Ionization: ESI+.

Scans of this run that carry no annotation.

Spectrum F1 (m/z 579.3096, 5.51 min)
577.336|100; 576.337|19; 562.357|14; 561.285|10; 559.362|12; 425.299|13; 419.224|9; 407.213|19; 337.275|13; 295.230|10; 293.208|10; 277.178|11; 275.126|15; 227.133|15; 219.126|12; 166.096|9; 161.132|13; 159.115|11; 151.110|9; 137.097|12; 127.078|9; 125.097|10

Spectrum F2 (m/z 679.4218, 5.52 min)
679.415|100; 677.874|6; 677.497|6; 677.403|32; 677.347|17; 676.902|7; 676.437|9; 676.400|10; 676.371|10; 503.296|6; 493.276|10; 492.310|5; 491.315|14; 383.239|5; 277.213|9; 227.129|16; 184.074|10; 168.109|7; 149.133|5; 117.074|5; 93.066|8; 89.058|6

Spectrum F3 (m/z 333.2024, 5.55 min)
333.206|98; 331.188|100; 322.160|6; 317.203|7; 315.186|5; 314.276|8; 313.274|10; 306.242|4; 299.207|4; 293.205|4; 287.196|4; 265.131|5; 264.087|4; 249.186|5; 246.155|5; 239.237|16; 238.940|4; 215.171|4; 195.071|4; 154.026|5; 149.131|7; 90.052|4

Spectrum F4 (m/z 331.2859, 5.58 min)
314.281|60; 313.270|100; 295.240|66; 263.078|46; 240.240|58; 239.233|78; 237.220|62; 231.077|49; 223.207|43; 215.157|51; 205.082|49; 186.059|46; 181.143|42; 163.158|43; 153.085|38; 133.104|68; 116.985|42; 111.080|43; 97.103|49; 97.063|71; 95.084|38; 81.069|54

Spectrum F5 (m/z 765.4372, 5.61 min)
765.438|100; 763.456|27; 762.429|14; 761.433|6; 709.455|5; 577.326|8; 459.299|6; 454.242|4; 437.212|5; 423.230|4; 397.200|4; 326.178|4; 293.204|6; 277.225|5; 227.199|10; 227.140|6; 199.135|9; 179.073|5; 177.109|5; 153.088|4; 147.115|4; 133.095|4

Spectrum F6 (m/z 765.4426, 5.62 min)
765.441|100; 763.443|29; 762.454|9; 761.453|6; 745.432|6; 577.324|8; 475.269|4; 461.285|5; 439.269|6; 437.218|9; 399.236|8; 357.150|5; 323.264|4; 251.128|5; 227.198|6; 227.128|10; 191.142|4; 191.106|5; 171.100|7; 153.077|4; 146.090|4; 125.091|5

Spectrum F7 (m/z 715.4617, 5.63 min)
713.913|29; 713.440|100; 712.417|65; 697.465|29; 679.453|35; 581.367|29; 542.341|35; 541.338|87; 439.271|24; 399.237|57; 387.233|59; 371.242|39; 369.226|33; 369.201|26; 275.203|27; 227.195|28; 227.128|40; 215.126|27; 184.072|27; 171.097|31; 133.088|43; 125.098|25

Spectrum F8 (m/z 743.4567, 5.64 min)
741.933|23; 741.441|44; 707.437|34; 607.348|19; 570.326|27; 569.332|49; 555.345|23; 537.342|39; 519.331|17; 455.261|25; 437.251|33; 416.238|26; 415.229|77; 400.243|15; 399.235|44; 397.223|37; 293.211|27; 227.203|38; 227.128|100; 215.131|17; 193.123|33; 171.102|16

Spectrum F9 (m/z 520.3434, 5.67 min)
520.342|46; 518.391|7; 518.317|15; 517.814|17; 517.372|7; 517.317|30; 503.332|6; 406.265|3; 275.202|8; 241.105|3; 209.114|4; 185.075|6; 184.073|100; 173.077|3; 161.125|3; 135.084|3; 123.118|6; 119.083|3; 109.098|5; 107.087|3; 104.104|4; 97.099|4

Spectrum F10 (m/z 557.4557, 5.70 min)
557.459|100; 555.350|21; 539.354|11; 522.429|9; 399.244|13; 345.212|10; 245.226|8; 245.156|8; 245.137|11; 243.155|8; 193.121|11; 187.151|9; 179.178|7; 177.113|9; 173.133|7; 147.110|10; 133.084|15; 121.100|8; 119.084|10; 109.105|10; 99.080|8; 87.042|8

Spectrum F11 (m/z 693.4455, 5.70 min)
691.447|60; 691.402|100; 690.933|43; 690.469|33; 690.417|50; 676.434|24; 673.419|41; 505.356|32; 503.333|25; 449.228|25; 427.314|21; 399.243|50; 397.225|21; 337.236|21; 308.268|25; 241.145|27; 199.134|30; 184.067|34; 175.096|23; 133.084|32; 99.080|26; 89.063|23

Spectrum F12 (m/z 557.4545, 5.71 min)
557.461|100; 555.336|19; 539.442|22; 477.327|17; 399.237|28; 371.245|22; 345.201|32; 317.250|18; 301.173|18; 265.164|23; 245.138|27; 243.212|17; 227.130|25; 173.129|23; 161.121|19; 155.106|22; 143.106|18; 133.103|18; 133.085|48; 107.090|18; 99.079|21; 89.059|18

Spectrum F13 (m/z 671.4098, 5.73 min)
671.417|100; 669.435|30; 669.395|28; 668.894|17; 668.401|18; 655.416|9; 651.917|11; 651.415|15; 651.367|8; 338.240|6; 321.243|10; 307.263|34; 277.217|7; 261.188|7; 209.106|8; 199.122|7; 177.119|8; 149.131|7; 145.096|6; 133.085|8; 125.095|6; 115.074|7

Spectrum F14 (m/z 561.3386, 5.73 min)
561.341|100; 559.322|30; 558.842|10; 558.461|6; 558.329|23; 545.335|6; 541.352|6; 422.223|5; 403.205|5; 375.249|5; 361.204|5; 345.203|11; 307.262|19; 275.120|7; 245.139|8; 227.125|9; 221.135|5; 199.138|9; 177.112|6; 174.108|4; 151.113|6; 125.092|7

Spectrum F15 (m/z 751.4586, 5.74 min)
751.461|100; 749.470|32; 749.411|30; 748.926|5; 748.486|46; 747.877|5; 747.486|28; 736.462|6; 733.435|6; 709.484|5; 693.432|6; 489.250|6; 376.248|5; 307.261|9; 277.209|5; 257.131|6; 227.129|5; 221.084|5; 121.096|5; 95.087|5; 93.067|8; 89.061|5

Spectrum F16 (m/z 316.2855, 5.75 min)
316.287|86; 307.198|4; 306.683|4; 299.279|4; 298.271|13; 261.924|5; 256.235|7; 255.232|27; 249.218|4; 246.160|4; 237.194|3; 229.147|3; 227.056|3; 176.065|4; 167.099|4; 163.113|6; 155.110|4; 147.072|4; 107.086|7; 106.086|100; 106.061|4; 88.075|34

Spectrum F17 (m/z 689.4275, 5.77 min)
687.421|100; 687.336|26; 686.410|27; 685.427|26; 675.445|42; 673.435|34; 671.428|30; 653.407|30; 521.354|43; 505.351|62; 501.322|38; 483.311|71; 465.307|40; 399.230|47; 317.202|26; 307.270|46; 277.219|55; 227.128|35; 184.073|35; 171.099|28; 139.113|33; 123.079|28

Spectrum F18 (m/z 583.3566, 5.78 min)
583.359|100; 581.844|12; 581.336|32; 580.845|12; 580.352|29; 565.359|7; 565.330|7; 563.357|15; 546.396|8; 433.210|7; 399.238|11; 321.227|7; 308.266|10; 307.267|29; 263.236|10; 233.118|8; 211.102|7; 145.063|8; 137.133|8; 109.099|7; 109.063|7; 99.045|10

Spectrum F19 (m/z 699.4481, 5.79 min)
699.438|100; 697.906|11; 697.478|11; 697.434|17; 697.399|23; 696.452|11; 696.400|30; 695.424|11; 683.417|8; 681.410|8; 589.364|8; 448.271|10; 402.240|7; 371.201|7; 307.263|11; 227.128|9; 183.121|7; 175.149|9; 163.112|10; 133.089|13; 101.056|11; 89.057|10

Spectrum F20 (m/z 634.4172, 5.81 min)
632.862|16; 632.423|25; 632.385|21; 631.864|12; 631.416|65; 631.336|21; 616.402|25; 472.392|12; 472.360|31; 455.355|35; 454.351|100; 415.236|15; 369.194|14; 335.218|12; 317.206|12; 253.082|14; 227.127|16; 215.130|18; 154.085|69; 142.085|30; 93.067|17; 89.059|21

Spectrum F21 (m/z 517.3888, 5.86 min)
517.387|51; 515.370|31; 515.295|16; 514.307|8; 502.330|5; 499.335|6; 371.256|4; 337.271|5; 322.203|4; 307.269|6; 221.087|4; 215.134|4; 211.134|4; 195.137|4; 184.074|100; 166.065|5; 157.085|4; 139.110|4; 125.095|5; 125.001|5; 104.106|30; 86.095|9

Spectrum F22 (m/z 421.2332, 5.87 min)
421.234|100; 419.702|9; 419.288|9; 419.223|8; 385.286|9; 351.181|8; 333.202|9; 333.175|9; 332.180|10; 321.140|13; 301.102|8; 263.241|8; 260.156|8; 255.093|8; 227.153|8; 223.160|9; 201.044|8; 193.119|10; 176.155|8; 152.112|8; 123.121|8; 123.084|12

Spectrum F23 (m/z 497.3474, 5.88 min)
497.345|100; 495.324|8; 495.297|7; 494.797|4; 494.314|4; 479.327|3; 460.304|2; 459.382|2; 441.376|2; 327.181|2; 307.267|4; 280.209|2; 257.191|2; 245.136|3; 227.125|4; 223.144|2; 184.072|19; 180.144|2; 143.111|2; 127.113|2; 113.098|3; 95.086|2

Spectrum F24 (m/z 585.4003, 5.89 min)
585.397|100; 583.853|4; 583.826|4; 583.358|25; 582.852|15; 582.351|29; 399.235|6; 340.408|3; 324.266|4; 323.263|5; 320.229|3; 318.170|6; 317.211|9; 307.265|6; 301.091|3; 291.189|4; 229.162|4; 149.135|4; 135.079|6; 133.083|4; 107.087|4; 89.062|7

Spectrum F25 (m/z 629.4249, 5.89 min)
629.421|100; 627.870|4; 627.451|5; 627.380|23; 626.873|19; 626.369|39; 591.409|3; 387.196|4; 351.190|4; 349.161|3; 339.219|5; 333.174|3; 323.267|7; 307.270|12; 295.236|3; 279.233|3; 227.128|5; 215.130|3; 179.140|3; 177.113|4; 139.116|3; 133.089|7

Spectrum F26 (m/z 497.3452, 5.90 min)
497.346|100; 495.414|2; 495.309|8; 494.803|5; 494.320|4; 494.295|5; 481.353|2; 479.337|3; 459.374|2; 441.304|2; 423.364|2; 355.239|2; 323.254|3; 309.240|2; 307.261|7; 245.141|3; 227.127|3; 215.156|2; 185.077|2; 184.074|30; 165.128|2; 143.087|2

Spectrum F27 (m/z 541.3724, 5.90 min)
541.371|100; 539.836|2; 539.326|16; 538.825|7; 538.326|12; 534.327|2; 521.350|3; 521.311|2; 520.328|3; 435.264|2; 392.232|2; 365.240|3; 323.257|4; 307.267|3; 275.195|3; 227.128|3; 211.174|3; 143.106|3; 125.098|3; 111.078|2; 99.043|2; 89.059|3

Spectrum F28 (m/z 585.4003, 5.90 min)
585.398|100; 583.376|15; 582.852|17; 582.348|24; 417.219|3; 383.240|2; 325.267|2; 324.259|2; 323.256|3; 307.268|4; 305.211|2; 255.231|3; 227.132|3; 201.151|2; 200.135|2; 177.111|2; 171.104|3; 167.110|3; 159.117|3; 133.088|5; 95.082|2; 87.047|2

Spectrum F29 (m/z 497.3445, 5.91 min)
497.347|100; 495.413|1; 495.330|9; 494.814|2; 494.291|6; 481.325|2; 479.341|3; 477.325|2; 459.377|1; 323.257|2; 307.263|4; 281.171|1; 281.070|1; 263.234|2; 229.142|1; 227.128|4; 185.072|3; 184.073|37; 179.111|2; 133.084|2; 124.998|2; 107.085|3

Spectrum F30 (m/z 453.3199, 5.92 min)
453.322|100; 450.287|3; 419.328|3; 357.282|3; 340.194|3; 331.225|3; 323.136|3; 307.264|7; 287.159|4; 283.217|4; 247.244|4; 246.123|3; 234.236|4; 227.137|6; 217.211|4; 211.128|5; 155.107|4; 153.094|4; 129.066|3; 119.086|3; 113.077|3; 79.053|4

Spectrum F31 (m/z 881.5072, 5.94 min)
879.528|100; 878.550|87; 878.036|9; 877.545|97; 765.760|9; 591.345|9; 583.277|17; 540.395|10; 539.392|24; 533.273|10; 522.380|12; 521.389|25; 313.274|29; 302.168|18; 301.165|20; 283.153|47; 275.198|9; 265.150|14; 227.130|27; 199.136|10; 163.110|9; 89.058|10

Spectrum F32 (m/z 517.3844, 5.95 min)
517.387|100; 515.364|39; 515.304|16; 514.789|5; 514.355|6; 514.331|6; 514.304|6; 499.309|5; 481.353|9; 323.254|5; 311.261|4; 307.266|4; 279.234|4; 245.138|14; 227.200|16; 227.128|7; 219.208|4; 184.073|14; 133.099|4; 125.095|6; 104.108|7; 95.084|4

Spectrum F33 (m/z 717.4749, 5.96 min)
717.472|100; 715.909|4; 715.473|10; 715.420|16; 714.450|13; 714.378|5; 713.430|4; 706.334|4; 703.411|5; 700.483|5; 677.486|4; 501.328|4; 415.241|4; 398.275|4; 307.258|10; 275.200|4; 227.128|7; 227.108|5; 191.106|4; 153.090|3; 133.085|4; 123.043|4

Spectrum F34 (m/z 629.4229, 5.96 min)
629.424|100; 627.870|3; 627.383|17; 626.854|9; 626.372|20; 625.884|3; 611.363|3; 521.623|3; 484.259|4; 419.278|4; 415.244|3; 405.216|3; 339.673|3; 317.204|5; 307.264|4; 251.138|3; 227.198|3; 177.107|3; 137.133|4; 133.085|4; 111.118|3; 95.083|3

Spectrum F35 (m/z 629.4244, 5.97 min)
629.424|100; 627.383|11; 626.875|4; 626.380|9; 607.330|2; 467.231|2; 423.276|2; 351.181|2; 334.212|2; 328.220|2; 307.267|3; 301.137|3; 293.201|3; 227.131|3; 191.108|2; 163.149|2; 163.074|2; 142.091|2; 135.115|2; 133.086|3; 99.114|2; 89.063|3

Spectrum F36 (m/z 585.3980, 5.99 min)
585.397|100; 583.364|9; 582.853|6; 582.367|9; 574.354|1; 565.339|2; 527.298|2; 412.250|1; 402.966|1; 374.214|2; 317.209|1; 309.280|1; 307.261|5; 266.148|1; 250.184|2; 227.201|2; 219.120|1; 203.146|2; 177.113|2; 133.085|1; 121.099|1; 93.068|2

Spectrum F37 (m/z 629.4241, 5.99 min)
629.423|100; 627.383|16; 626.875|4; 626.387|9; 611.363|3; 431.296|3; 423.294|4; 417.258|2; 404.286|3; 349.203|2; 317.209|5; 317.179|2; 308.271|3; 307.260|5; 301.143|2; 277.163|2; 259.170|2; 252.181|2; 227.200|3; 176.090|2; 133.084|3; 99.043|2

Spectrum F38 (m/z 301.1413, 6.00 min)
301.142|100; 299.207|5; 299.172|4; 294.194|5; 292.176|16; 283.161|5; 281.180|5; 257.183|7; 247.077|4; 243.138|5; 233.069|5; 225.133|4; 219.145|4; 201.160|5; 197.124|4; 162.058|4; 161.061|4; 147.103|4; 134.110|4; 133.102|4; 107.084|3; 97.098|6

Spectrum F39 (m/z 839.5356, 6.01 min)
839.535|100; 837.998|2; 837.538|6; 837.462|4; 836.968|2; 836.530|7; 836.031|2; 835.634|2; 835.579|3; 835.518|6; 835.452|5; 503.332|2; 475.298|2; 375.213|2; 309.198|2; 228.203|4; 227.203|3; 217.122|2; 199.135|2; 184.143|2; 184.077|2; 151.111|2

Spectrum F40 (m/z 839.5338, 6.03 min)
839.535|100; 837.993|2; 837.523|4; 837.452|2; 836.593|1; 836.516|3; 835.992|2; 835.527|3; 835.492|3; 404.280|1; 307.254|2; 229.074|1; 228.210|1; 227.186|1; 207.103|2; 199.132|2; 184.074|3; 145.100|2; 133.086|1; 125.096|1; 111.080|1; 87.043|1

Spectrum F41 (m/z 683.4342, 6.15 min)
683.434|100; 681.469|7; 681.422|10; 681.391|8; 680.924|4; 680.447|5; 665.421|4; 611.356|3; 597.319|9; 517.323|3; 325.274|3; 307.260|4; 215.133|4; 199.134|3; 191.146|3; 184.075|3; 177.117|3; 161.129|3; 147.114|3; 125.135|3; 125.098|3; 123.117|3

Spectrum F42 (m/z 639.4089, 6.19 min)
639.407|100; 637.422|3; 637.377|4; 636.464|2; 636.385|2; 635.890|1; 625.431|1; 623.441|1; 621.420|1; 554.312|1; 553.301|4; 493.238|1; 435.321|1; 349.180|1; 307.258|2; 287.139|1; 227.128|1; 215.124|2; 184.075|2; 177.114|1; 175.113|1; 133.092|1

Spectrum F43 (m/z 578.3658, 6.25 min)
578.363|100; 576.458|3; 576.407|16; 576.355|7; 575.896|4; 575.856|9; 575.413|40; 575.359|23; 561.381|3; 405.231|3; 323.265|4; 321.172|3; 316.224|4; 227.134|4; 221.142|4; 185.133|3; 177.111|7; 167.065|3; 155.095|4; 133.105|3; 133.086|11; 89.061|10

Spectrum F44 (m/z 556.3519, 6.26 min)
556.352|100; 554.345|12; 553.863|10; 553.338|18; 545.858|4; 537.368|4; 521.368|4; 465.205|3; 371.211|5; 241.211|3; 232.133|3; 221.137|6; 199.127|4; 188.103|5; 177.113|12; 166.090|5; 165.080|3; 155.099|4; 133.087|8; 109.102|3; 89.059|13; 80.054|3

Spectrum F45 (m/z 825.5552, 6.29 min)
825.554|100; 823.574|1; 823.495|1; 823.435|1; 822.607|1; 822.494|1; 821.981|1; 821.599|2; 215.132|1; 184.073|1; 89.058|1

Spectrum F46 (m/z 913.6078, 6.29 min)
913.608|100; 911.990|1; 911.641|2; 911.584|1; 911.481|1; 910.642|3; 910.567|1; 910.516|1; 909.651|5; 909.590|1; 546.308|1; 542.316|1; 443.284|1; 399.301|1; 301.274|1; 279.166|1; 277.170|1; 215.128|1; 205.091|1; 199.092|1; 133.087|1; 99.119|1

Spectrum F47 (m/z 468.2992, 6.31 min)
468.299|100; 466.294|7; 465.788|12; 465.292|10; 451.358|4; 373.712|2; 373.215|4; 294.206|3; 283.173|6; 232.127|3; 221.139|3; 199.126|3; 188.101|4; 177.116|3; 169.091|3; 155.102|4; 144.078|3; 133.086|8; 124.080|3; 99.115|3; 89.058|16; 80.053|3

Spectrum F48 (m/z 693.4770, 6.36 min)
693.476|100

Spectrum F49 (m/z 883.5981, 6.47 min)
883.596|100; 881.577|2; 881.526|2; 880.556|1; 880.042|1; 879.832|1; 879.655|2; 864.546|1; 711.386|1; 556.325|1; 542.339|1; 516.339|1; 399.236|1; 355.230|1; 227.123|2; 215.127|1; 184.081|1; 169.191|1; 133.087|1; 119.081|1; 117.092|1; 89.059|1

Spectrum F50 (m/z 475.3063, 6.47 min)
475.305|53; 473.346|100; 472.802|5; 472.303|4; 221.133|3; 177.112|5; 133.085|8; 89.059|5; 85.101|2

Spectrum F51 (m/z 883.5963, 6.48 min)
883.597|100; 881.579|2; 881.539|2; 881.050|1; 880.642|2; 880.559|2; 880.508|1; 880.027|1; 879.647|4; 879.570|1; 589.314|1; 579.335|1; 538.842|1; 397.239|1; 357.194|1; 352.252|1; 323.262|1; 227.127|1; 184.075|1; 170.200|1; 149.095|1; 89.057|1

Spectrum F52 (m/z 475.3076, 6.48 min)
475.306|100; 473.344|100; 472.801|11; 472.293|12; 437.237|3; 373.207|4; 326.278|4; 325.272|5; 257.243|4; 232.138|3; 229.162|4; 221.137|6; 177.109|6; 169.195|4; 155.098|3; 139.109|3; 133.085|18; 113.131|3; 107.084|4; 102.067|6; 89.059|24; 83.085|3

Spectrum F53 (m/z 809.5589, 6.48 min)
809.559|100; 808.006|1; 807.533|6; 807.003|1; 806.600|3; 806.539|7; 806.027|3; 805.523|9; 805.452|1; 789.481|1; 589.331|1; 587.857|1; 558.353|1; 481.279|1; 351.263|1; 323.264|1; 217.072|1; 215.126|1; 184.073|1; 133.087|1; 89.060|2; 81.068|1

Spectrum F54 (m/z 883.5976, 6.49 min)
883.596|100; 881.579|1; 881.534|1; 880.667|1; 880.560|1; 880.077|1; 879.653|3; 879.547|2; 863.479|1; 579.351|1; 577.348|1; 553.333|1; 511.333|1; 452.317|1; 428.283|1; 301.279|1; 227.131|1; 193.083|1; 183.115|1; 151.074|1; 133.084|1; 89.059|1

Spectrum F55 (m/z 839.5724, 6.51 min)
839.571|100; 837.539|1; 837.457|1; 837.010|1; 836.617|1; 836.499|1; 836.000|1; 835.612|3; 835.526|1; 835.466|1; 819.552|1; 651.522|1; 227.129|1; 215.144|1; 184.074|1; 89.058|1

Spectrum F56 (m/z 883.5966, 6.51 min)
883.596|100; 882.015|1; 881.959|1; 881.587|1; 881.510|1; 880.650|1; 880.581|1; 880.508|1; 879.654|2; 879.554|2; 677.425|1; 593.368|1; 547.350|1; 536.344|1; 535.317|1; 413.259|1; 309.196|1; 218.084|1; 187.100|1; 151.071|1; 133.088|1; 89.059|2

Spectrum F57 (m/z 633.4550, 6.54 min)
633.455|100; 631.429|11; 631.330|1; 630.865|1; 630.496|2; 630.423|13; 629.894|4; 629.416|3; 468.386|1; 443.294|1; 384.243|1; 221.136|1; 215.124|1; 186.104|1; 177.112|2; 169.195|1; 163.150|1; 137.132|1; 133.086|3; 119.088|1; 89.057|5; 85.100|1

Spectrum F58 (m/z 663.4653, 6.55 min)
663.466|100; 661.484|1; 661.406|2; 661.317|1; 660.437|1; 660.401|1; 659.929|2; 645.407|1; 479.336|1; 307.259|1; 293.206|1; 221.128|1; 213.115|1; 184.077|1; 177.116|1; 171.106|1; 145.105|1; 145.085|1; 135.118|1; 133.084|1; 89.058|2

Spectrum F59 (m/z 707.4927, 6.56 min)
707.492|100; 705.500|1; 705.424|1; 704.547|1; 704.449|1; 703.948|1; 307.260|1; 199.129|1; 184.074|1; 133.085|1; 89.060|1

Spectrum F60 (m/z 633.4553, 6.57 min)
633.455|100; 631.418|2; 630.458|2; 630.420|3; 629.894|1; 613.340|1; 445.235|1; 443.322|1; 425.343|1; 323.248|1; 307.260|2; 303.231|1; 239.167|1; 233.070|1; 221.141|1; 199.093|1; 191.134|1; 177.111|1; 169.197|1; 133.087|3; 89.059|2; 83.086|1
